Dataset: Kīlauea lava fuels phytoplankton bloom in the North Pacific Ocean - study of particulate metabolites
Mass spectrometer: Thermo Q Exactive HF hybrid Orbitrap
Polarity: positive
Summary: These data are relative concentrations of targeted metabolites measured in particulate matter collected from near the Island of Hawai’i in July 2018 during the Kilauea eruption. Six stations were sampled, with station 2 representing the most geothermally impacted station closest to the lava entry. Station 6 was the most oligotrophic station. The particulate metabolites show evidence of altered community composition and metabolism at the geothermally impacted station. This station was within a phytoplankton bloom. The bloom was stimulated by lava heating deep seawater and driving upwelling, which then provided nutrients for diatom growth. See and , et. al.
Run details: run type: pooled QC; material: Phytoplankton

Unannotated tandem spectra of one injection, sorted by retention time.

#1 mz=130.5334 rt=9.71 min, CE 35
78.998 , 15; 88.953 , 9; 97.008 , 100; 120.024 , 41

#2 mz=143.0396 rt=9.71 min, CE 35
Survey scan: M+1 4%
60.958 , 7; 72.938 , 7; 102.013 , 5; 113.964 , 29; 118.968 , 23; 118.991 , 5; 119.988 , 6; 120.024 , 100; 131.974 , 10; 137.998 , 9; 143.039 , 7

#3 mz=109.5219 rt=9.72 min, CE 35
77.999 , 5; 86.007 , 24; 87.005 , 100; 96.010 , 17

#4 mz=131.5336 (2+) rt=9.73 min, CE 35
89.940 , 7; 90.904 , 6; 97.008 , 11; 99.004 , 36; 107.951 , 6; 122.019 , 100; 125.961 , 7; 145.035 , 7; 148.978 , 9; 150.014 , 17; 222.549 , 15

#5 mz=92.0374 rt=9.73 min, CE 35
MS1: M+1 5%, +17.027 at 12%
52.019 , 100; 65.027 , 11; 76.087 , 9

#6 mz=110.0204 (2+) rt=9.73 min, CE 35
77.999 , 6; 86.007 , 6; 87.005 , 100; 96.010 , 19; 98.513 , 16; 113.964 , 22; 131.974 , 13; 220.088 , 4

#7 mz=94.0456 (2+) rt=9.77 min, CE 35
62.025 , 5; 71.030 , 100; 80.035 , 33; 82.538 , 20; 91.543 , 5; 100.025 , 5

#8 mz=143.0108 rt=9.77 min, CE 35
60.958 , 5; 72.938 , 5; 97.008 , 5; 113.964 , 21; 118.967 , 17; 119.988 , 5; 120.024 , 100; 131.974 , 12; 137.998 , 9

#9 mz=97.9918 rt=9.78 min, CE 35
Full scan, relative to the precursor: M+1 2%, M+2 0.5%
56.966 , 100

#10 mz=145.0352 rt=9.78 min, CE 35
62.930 , 7; 103.956 , 7; 121.966 , 100; 122.019 , 10

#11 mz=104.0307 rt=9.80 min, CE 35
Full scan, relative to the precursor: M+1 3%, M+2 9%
53.032 , 6; 58.066 , 100; 58.962 , 9; 60.045 , 8; 60.958 , 33; 62.930 , 81; 78.998 , 8; 80.037 , 6; 81.015 , 22; 90.020 , 23; 97.008 , 18

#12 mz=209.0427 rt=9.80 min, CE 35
57.071 , 40; 84.960 , 100; 102.971 , 18; 125.986 , 17; 137.014 , 7; 143.997 , 22; 146.020 , 7; 149.060 , 9; 165.046 , 11; 174.051 , 14

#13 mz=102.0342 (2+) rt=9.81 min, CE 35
56.966 , 97; 58.505 , 11; 59.061 , 20; 67.511 , 25; 70.013 , 17; 76.516 , 17; 79.018 , 100; 88.024 , 73; 90.526 , 12; 97.029 , 7; 99.532 , 10

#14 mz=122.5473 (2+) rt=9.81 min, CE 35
53.968 , 17; 55.057 , 13; 57.062 , 12; 59.236 , 13; 64.999 , 14; 71.031 , 13; 71.891 , 13; 75.834 , 13; 82.014 , 25; 82.871 , 12; 100.025 , 77; 107.037 , 13; 108.499 , 14; 108.911 , 14; 112.980 , 15; 117.984 , 16; 118.035 , 21; 148.014 , 14; 219.451 , 100; 219.465 , 23

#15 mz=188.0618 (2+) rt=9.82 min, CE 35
55.935 , 8; 57.071 , 86; 88.022 , 10; 105.935 , 10; 119.976 , 7; 123.946 , 6; 123.965 , 6; 128.951 , 9; 137.014 , 10; 146.020 , 16; 162.543 , 7; 163.940 , 18; 165.046 , 12; 174.051 , 20; 181.951 , 13; 213.985 , 8; 221.080 , 12; 221.093 , 22; 231.995 , 92; 250.006 , 100; 255.010 , 35; 273.022 , 29

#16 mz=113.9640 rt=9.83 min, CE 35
71.941 , 5; 72.938 , 100; 79.055 , 4; 90.948 , 41; 96.081 , 8; 108.959 , 6; 113.964 , 24

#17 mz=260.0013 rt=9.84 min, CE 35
168.884 , 30; 172.943 , 90; 190.953 , 66; 195.959 , 93; 213.970 , 100; 217.245 , 28; 222.644 , 68; 222.659 , 80; 222.669 , 43; 236.948 , 30; 239.882 , 28; 241.303 , 27

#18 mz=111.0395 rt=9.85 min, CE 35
77.999 , 7; 87.005 , 100; 88.005 , 7; 96.010 , 18; 97.010 , 8

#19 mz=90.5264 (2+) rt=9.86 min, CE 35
54.887 , 40; 56.966 , 100; 66.505 , 42; 69.422 , 43; 72.045 , 54; 72.081 , 82; 73.139 , 46; 79.018 , 46; 86.687 , 46; 123.569 , 41; 128.418 , 42; 144.723 , 47; 167.868 , 43

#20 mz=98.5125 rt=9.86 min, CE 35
56.966 , 100

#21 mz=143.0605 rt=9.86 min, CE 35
56.943 , 4; 60.958 , 5; 72.938 , 8; 97.008 , 4; 113.964 , 31; 118.968 , 22; 119.988 , 8; 120.024 , 100; 131.974 , 11; 137.998 , 10

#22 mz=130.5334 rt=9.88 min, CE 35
78.998 , 16; 88.953 , 9; 97.008 , 100; 120.024 , 39

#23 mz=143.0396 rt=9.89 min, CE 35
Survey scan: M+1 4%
60.958 , 6; 72.938 , 5; 96.053 , 4; 97.008 , 8; 113.964 , 30; 118.968 , 25; 119.988 , 6; 120.024 , 100; 131.974 , 12; 137.998 , 12; 143.039 , 8

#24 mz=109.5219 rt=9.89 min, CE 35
77.999 , 6; 86.007 , 22; 87.005 , 100; 95.012 , 5; 96.010 , 17

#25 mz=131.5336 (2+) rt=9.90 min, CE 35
51.907 , 4; 89.940 , 9; 90.904 , 10; 97.008 , 17; 99.004 , 49; 122.019 , 100; 125.961 , 12; 145.035 , 12; 148.977 , 11; 150.014 , 22; 151.459 , 5; 165.401 , 5; 179.740 , 4; 203.534 , 4; 222.546 , 22

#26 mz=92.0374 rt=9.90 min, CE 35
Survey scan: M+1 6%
52.019 , 100; 65.027 , 19; 65.039 , 14; 77.000 , 9

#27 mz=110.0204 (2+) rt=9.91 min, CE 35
77.999 , 7; 86.007 , 7; 86.506 , 5; 87.005 , 100; 96.010 , 20; 98.512 , 18; 113.964 , 25; 131.974 , 12

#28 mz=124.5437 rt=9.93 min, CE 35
53.956 , 13; 83.015 , 15; 83.061 , 16; 100.025 , 15; 101.025 , 100; 102.022 , 20; 114.117 , 12; 119.036 , 45

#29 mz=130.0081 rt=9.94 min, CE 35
78.998 , 17; 88.953 , 6; 97.008 , 100; 120.024 , 44; 130.008 , 5

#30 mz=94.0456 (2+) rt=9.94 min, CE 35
71.030 , 100; 80.035 , 31; 82.538 , 18; 100.025 , 4
